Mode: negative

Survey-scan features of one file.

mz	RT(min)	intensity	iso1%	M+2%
173.869	13.20	5.1e0	-	-
199.852	13.21	1.7e1	-	-
162.843	13.21	1.3e1	-	-
325.188	13.22	2.0e1	-	-
102.949	13.22	1.4e1	-	-
197.805	13.23	1.6e1	-	-
102.930	13.23	6.1e0	-	-
101.933	13.23	1.4e1	-	-
198.862	13.23	5.1e0	-	-
405.263	13.24	2.3e1	-	-
162.982	13.24	8.1e0	-	-
103.924	13.25	4.1e0	-	-
309.181	13.26	2.4e1	-	-
270.869	13.26	6.1e0	-	-
172.835	13.27	2.3e1	-	-
311.176	13.28	3.2e1	-	-
197.815	13.28	1.2e1	-	-
264.162	13.28	6.3e0	-	-
134.896	13.28	3.5e1	-	-
713.171	13.28	1.2e1	-	-
170.834	13.29	3.5e1	-	-
117.928	13.29	3.3e1	-	-
421.233	13.29	1.1e1	-	-
159.875	13.30	9.7e0	-	-
120.896	13.31	4.1e0	-	-
112.984	13.32	1.4e1	-	-
234.819	13.32	5.8e0	-	-
832.501	13.32	4.1e0	-	-
125.928	13.33	1.9e1	-	-
160.844	13.34	1.3e1	-	-
272.789	13.34	7.1e0	-	-
103.918	13.34	7.1e0	-	-
201.857	13.34	4.1e0	-	-
405.270	13.35	2.8e1	-	-
120.896	13.35	4.1e0	-	-
117.931	13.36	3.2e1	-	-
159.872	13.36	9.1e0	-	-
234.823	13.36	6.1e0	-	-
146.940	13.36	5.3e0	-	-
207.836	13.37	6.7e0	-	-
200.855	13.39	1.6e1	-	-
397.223	13.39	4.1e0	-	-
208.825	13.39	9.9e0	-	-
707.472	13.40	1.3e1	-	-
112.987	13.40	8.1e0	-	-
178.975	13.40	5.1e0	-	-
161.867	13.41	1.4e1	-	-
198.874	13.41	3.0e0	-	-
134.898	13.42	3.0e1	-	-
144.928	13.42	1.3e1	-	-
162.838	13.42	1.0e1	-	-
118.898	13.42	8.8e0	-	-
197.809	13.43	2.1e1	-	-
113.926	13.43	1.0e1	-	-
173.872	13.43	5.1e0	-	-
174.824	13.44	9.1e0	-	-
206.828	13.44	4.1e0	-	-
182.864	13.44	4.1e0	-	-
199.855	13.45	2.6e1	-	-
176.821	13.45	1.0e1	-	-
157.930	13.45	6.1e0	-	-
112.983	13.45	1.2e1	-	-
144.922	13.46	1.2e1	-	-
216.858	13.47	1.3e1	-	-
101.933	13.47	1.2e1	-	-
123.904	13.47	8.1e0	-	-
198.874	13.47	3.0e0	-	-
160.839	13.48	1.3e1	-	-
405.269	13.49	2.4e1	-	-
118.930	13.50	1.5e1	-	-
270.867	13.50	8.1e0	-	-
159.873	13.50	8.1e0	-	-
120.906	13.50	6.1e0	-	-
145.925	13.51	4.1e0	-	-
168.839	13.52	2.6e1	-	-
176.859	13.53	9.5e0	-	-
112.988	13.54	1.0e1	-	-
163.866	13.54	7.1e0	-	-
118.901	13.55	9.0e0	-	-
138.890	13.55	6.1e0	-	-
125.931	13.56	2.1e1	-	-
170.836	13.56	3.0e1	-	-
216.852	13.56	1.4e1	-	-
102.946	13.56	1.4e1	-	-
325.182	13.58	1.6e1	-	-
160.847	13.59	1.9e1	-	-
176.831	13.59	5.6e0	-	-
113.924	13.61	8.1e0	-	-
195.808	13.61	7.1e0	-	-
270.860	13.61	6.3e0	-	-
125.927	13.62	2.5e1	-	-
311.177	13.62	2.0e1	-	-
406.278	13.62	1.0e1	-	-
293.184	13.62	8.1e0	-	-
184.867	13.62	6.1e0	-	-
184.859	13.63	7.1e0	-	-
173.876	13.63	3.6e0	-	-
132.872	13.63	3.0e0	-	-
144.924	13.64	1.2e1	-	-
210.822	13.65	4.1e0	-	-
103.920	13.65	3.0e0	-	-
112.986	13.66	1.0e1	-	-
714.176	13.66	9.1e0	-	-
183.007	13.66	6.4e0	-	-
274.789	13.66	5.1e0	-	-
123.897	13.66	4.1e0	-	-
207.844	13.67	8.1e0	-	-
159.871	13.67	8.1e0	-	-
344.870	13.67	6.5e0	-	-
272.793	13.67	1.0e1	-	-
141.871	13.67	5.1e0	-	-
128.931	13.70	7.1e0	-	-
311.171	13.71	2.1e1	-	-
485.288	13.72	3.5e1	-	-
101.933	13.72	1.2e1	-	-
161.866	13.72	1.0e1	-	-
486.281	13.72	1.4e1	-	-
272.789	13.72	1.1e1	-	-
162.835	13.72	9.8e0	-	-
189.854	13.72	9.5e0	-	-
325.183	13.74	1.9e1	-	-
741.459	13.74	1.0e1	-	-
518.973	13.75	5.1e0	-	-
174.827	13.76	1.6e1	-	-
208.831	13.76	7.1e0	-	-
176.847	13.77	1.2e1	-	-
300.875	13.77	6.1e0	-	-
925.233	13.77	6.1e0	-	-
199.851	13.79	2.1e1	-	-
146.931	13.79	1.2e1	-	-
125.927	13.81	2.4e1	-	-
637.138	13.81	1.0e1	-	-
163.861	13.81	7.1e0	-	-
125.905	13.82	1.0e1	-	-
263.160	13.83	8.9e0	-	-
183.014	13.83	7.6e0	-	-
135.892	13.83	5.1e0	-	-
485.279	13.84	3.6e1	-	-
290.788	13.84	5.3e0	-	-
114.936	13.85	2.3e1	-	-
118.929	13.85	1.3e1	-	-
263.169	13.85	9.1e0	-	-
189.860	13.86	8.1e0	-	-
135.896	13.87	1.0e1	-	-
128.927	13.88	6.4e0	-	-
167.869	13.88	5.1e0	-	-
174.869	13.89	1.6e1	-	-
118.986	13.89	3.0e0	-	-
172.831	13.90	2.8e1	-	-
325.187	13.90	2.1e1	-	-
125.874	13.90	8.1e0	-	-
447.238	13.91	1.1e1	-	-
174.828	13.91	9.9e0	-	-
153.875	13.91	8.1e0	-	-
405.274	13.92	3.0e1	-	-
162.977	13.93	6.1e0	-	-
353.201	13.94	1.9e1	-	-
137.012	13.94	1.8e1	-	-
163.864	13.94	1.0e1	-	-
270.867	13.94	1.2e1	-	-
485.287	13.95	2.9e1	-	-
340.858	13.95	3.0e0	-	-
136.894	13.96	2.0e1	-	-
120.901	13.98	5.1e0	-	-
200.854	13.99	1.8e1	-	-
112.987	13.99	1.1e1	-	-
311.170	13.99	1.0e1	-	-
396.730	13.99	4.1e0	-	-
174.828	14.00	1.5e1	-	-
607.032	14.00	1.1e1	-	-
577.094	14.00	2.4e1	-	-
138.870	14.00	8.1e0	-	-
123.903	14.00	7.5e0	-	-
624.990	14.01	1.0e1	-	-
172.872	14.01	9.8e0	-	-
199.849	14.02	2.9e1	-	-
101.942	14.02	1.1e1	-	-
707.452	14.02	1.0e1	-	-
224.027	14.03	2.9e1	-	-
597.013	14.03	2.1e1	-	-
598.017	14.03	2.0e1	-	-
559.102	14.03	7.5e0	-	-
486.284	14.04	9.1e0	-	-
532.041	14.05	2.6e1	-	-
714.203	14.05	8.1e0	-	-
225.031	14.06	2.1e1	-	-
588.982	14.07	3.5e1	-	-
154.943	14.07	5.5e0	-	-
469.211	14.07	4.2e0	-	-
197.858	14.08	1.3e1	-	-
595.998	14.09	2.7e1	-	-
534.036	14.09	1.3e1	-	-
561.045	14.11	2.5e1	-	-
577.083	14.11	2.2e1	-	-
112.982	14.11	1.5e1	-	-
123.897	14.11	6.4e0	-	-
144.927	14.11	2.2e1	-	-
606.027	14.11	2.1e1	-	-
180.863	14.11	1.2e1	-	-
1012.099	14.11	8.1e0	-	-
224.030	14.12	2.6e1	-	-
597.996	14.12	1.9e1	-	-
579.068	14.12	1.4e1	-	-
153.873	14.12	5.1e0	-	-
129.932	14.12	4.9e0	-	-
170.834	14.14	3.2e1	-	-
149.009	14.14	1.4e1	-	-
533.045	14.14	1.2e1	-	-
621.970	14.15	1.1e1	-	-
195.811	14.16	1.2e1	-	-
631.971	14.16	8.1e0	-	-
197.854	14.16	7.9e0	-	-
174.867	14.16	1.5e1	-	-
447.259	14.17	1.5e1	-	-
184.863	14.17	8.2e0	-	-
120.894	14.17	5.1e0	-	-
293.180	14.18	1.4e1	-	-
112.986	14.18	1.1e1	-	-
583.997	14.18	9.1e0	-	-
210.819	14.18	7.1e0	-	-
311.170	14.19	9.1e0	-	-
168.837	14.21	2.1e1	-	-
300.872	14.22	7.1e0	-	-
199.851	14.22	3.8e1	-	-
155.862	14.23	4.1e0	-	-
136.893	14.24	2.0e1	-	-
218.830	14.24	8.1e0	-	-
125.896	14.26	7.1e0	-	-
137.008	14.27	2.5e1	-	-
102.947	14.28	1.2e1	-	-
293.174	14.29	2.0e1	-	-
118.918	14.29	1.0e1	-	-
215.845	14.29	7.5e0	-	-
820.517	14.29	6.1e0	-	-
178.871	14.30	6.9e0	-	-
132.870	14.31	6.1e0	-	-
102.929	14.32	1.1e1	-	-
308.754	14.33	6.5e0	-	-
216.853	14.34	1.5e1	-	-
353.201	14.34	1.4e1	-	-
132.870	14.34	6.1e0	-	-
145.931	14.35	4.1e0	-	-
191.852	14.36	5.1e0	-	-
113.931	14.37	1.1e1	-	-
142.941	14.37	6.1e0	-	-
425.272	14.38	4.1e0	-	-
170.834	14.38	2.9e1	-	-
168.841	14.38	2.2e1	-	-
174.870	14.38	1.5e1	-	-
183.858	14.39	7.9e0	-	-
709.522	14.39	5.1e0	-	-
137.011	14.40	1.8e1	-	-
197.808	14.40	1.1e1	-	-
123.900	14.40	1.0e1	-	-
326.192	14.41	1.3e1	-	-
299.785	14.44	5.1e0	-	-
144.923	14.44	2.4e1	-	-
150.898	14.44	6.1e0	-	-
136.889	14.45	2.8e1	-	-
125.930	14.45	2.6e1	-	-
168.835	14.45	2.0e1	-	-
114.934	14.45	1.8e1	-	-
465.326	14.46	1.4e1	-	-
447.242	14.46	1.3e1	-	-
132.871	14.46	4.3e0	-	-
326.182	14.48	1.0e1	-	-
199.854	14.49	3.0e1	-	-
216.850	14.49	1.5e1	-	-
125.927	14.49	2.2e1	-	-
170.835	14.52	3.1e1	-	-
293.183	14.52	1.6e1	-	-
741.479	14.53	8.3e0	-	-
118.908	14.54	1.3e1	-	-
159.869	14.54	9.1e0	-	-
146.929	14.54	7.6e0	-	-
101.934	14.55	1.9e1	-	-
137.009	14.56	2.0e1	-	-
174.828	14.57	8.1e0	-	-
113.930	14.58	1.8e1	-	-
216.857	14.59	1.7e1	-	-
197.859	14.59	6.7e0	-	-
189.855	14.60	9.1e0	-	-
136.893	14.60	3.2e1	-	-
655.422	14.60	2.6e1	-	-
135.893	14.60	9.1e0	-	-
200.858	14.61	3.7e1	-	-
308.750	14.61	9.1e0	-	-
172.831	14.62	2.6e1	-	-
406.266	14.63	8.7e0	-	-
168.835	14.64	1.7e1	-	-
159.873	14.65	1.0e1	-	-
170.831	14.66	3.0e1	-	-
112.983	14.66	2.0e1	-	-
637.166	14.66	8.1e0	-	-
197.816	14.67	9.7e0	-	-
485.285	14.69	2.7e1	-	-
681.286	14.69	2.4e1	-	-
926.255	14.70	5.3e0	-	-
840.439	14.70	4.1e0	-	-
144.924	14.71	2.8e1	-	-
681.306	14.71	2.3e1	26	-
707.449	14.71	1.3e1	-	-
118.930	14.72	1.6e1	-	-
136.892	14.73	3.2e1	-	-
114.936	14.73	2.2e1	-	-
174.865	14.73	2.1e1	-	-
409.247	14.73	1.8e1	-	-
113.927	14.73	1.6e1	-	-
112.989	14.74	1.8e1	-	-
343.719	14.75	7.1e0	-	-
117.929	14.76	3.8e1	-	-
184.861	14.76	1.3e1	-	-
144.921	14.76	3.1e1	-	-
114.932	14.76	1.8e1	-	-
172.831	14.77	1.9e1	-	-
112.985	14.77	1.5e1	-	-
406.270	14.77	1.2e1	-	-
201.858	14.78	1.3e1	-	-
299.778	14.79	9.1e0	-	-
176.859	14.81	1.7e1	-	-
344.859	14.81	1.0e1	-	-
118.904	14.81	8.1e0	-	-
125.928	14.83	3.9e1	-	-
200.857	14.83	3.7e1	-	-
407.269	14.83	9.1e0	-	-
137.009	14.84	1.4e1	-	-
142.936	14.84	8.7e0	-	-
104.930	14.84	5.1e0	-	-
210.822	14.85	8.1e0	-	-
101.931	14.87	2.5e1	-	-
102.935	14.87	1.7e1	-	-
132.905	14.87	6.1e0	-	-
174.864	14.88	2.6e1	-	-
184.860	14.88	1.3e1	-	-
486.310	14.89	1.0e1	-	-
815.495	14.89	8.1e0	-	-
172.834	14.90	1.8e1	-	-
208.825	14.90	1.4e1	-	-
197.812	14.90	7.1e0	-	-
397.229	14.91	1.3e1	-	-
714.175	14.91	9.1e0	-	-
136.892	14.92	2.8e1	-	-
112.985	14.92	2.2e1	-	-
113.926	14.92	2.2e1	-	-
162.840	14.92	8.9e0	-	-
128.926	14.93	6.1e0	-	-
172.872	14.93	1.9e1	-	-
637.145	14.93	1.1e1	-	-
176.861	14.94	1.2e1	-	-
195.808	14.95	6.5e0	-	-
274.792	14.96	1.4e1	-	-
123.904	14.96	1.3e1	-	-
155.869	14.96	7.6e0	-	-
272.783	14.97	1.1e1	-	-
293.179	14.98	3.9e1	-	-
114.937	14.98	2.5e1	-	-
127.872	14.98	7.1e0	-	-
144.923	14.98	3.7e1	-	-
118.928	14.98	2.1e1	-	-
234.821	14.98	1.6e1	-	-
126.927	14.98	5.1e0	-	-
406.275	14.99	2.0e1	-	-
118.899	15.00	1.4e1	-	-
339.200	15.00	9.1e0	-	-
421.227	15.01	2.3e1	-	-
465.343	15.01	9.3e0	-	-
101.929	15.03	2.8e1	-	-
114.931	15.03	1.8e1	-	-
113.926	15.04	2.4e1	-	-
172.832	15.04	1.8e1	-	-
805.604	15.04	1.2e1	-	-
700.558	15.04	9.1e0	-	-
485.282	15.05	2.2e1	-	-
170.833	15.05	1.6e1	-	-
406.269	15.06	2.4e1	-	-
135.896	15.06	1.9e1	-	-
620.260	15.06	1.2e1	-	-
374.729	15.06	1.0e1	-	-
299.776	15.07	1.5e1	-	-
112.988	15.08	2.3e1	-	-
407.268	15.09	1.1e1	-	-
273.781	15.10	7.1e0	-	-
290.777	15.11	1.1e1	-	-
174.862	15.12	3.6e1	-	-
114.937	15.12	3.1e1	-	-
741.442	15.12	1.7e1	-	-
202.861	15.12	1.2e1	-	-
651.252	15.12	1.0e1	-	-
138.889	15.12	8.1e0	-	-
183.858	15.14	1.1e1	-	-
213.864	15.16	8.1e0	-	-
421.228	15.17	2.6e1	-	-
326.190	15.17	1.0e1	-	-
707.452	15.18	2.2e1	-	-
925.229	15.19	1.3e1	-	-
713.183	15.20	2.7e1	-	-
169.878	15.20	1.6e1	-	-
141.926	15.20	7.1e0	-	-
274.790	15.20	2.9e1	-	-
184.861	15.20	1.3e1	-	-
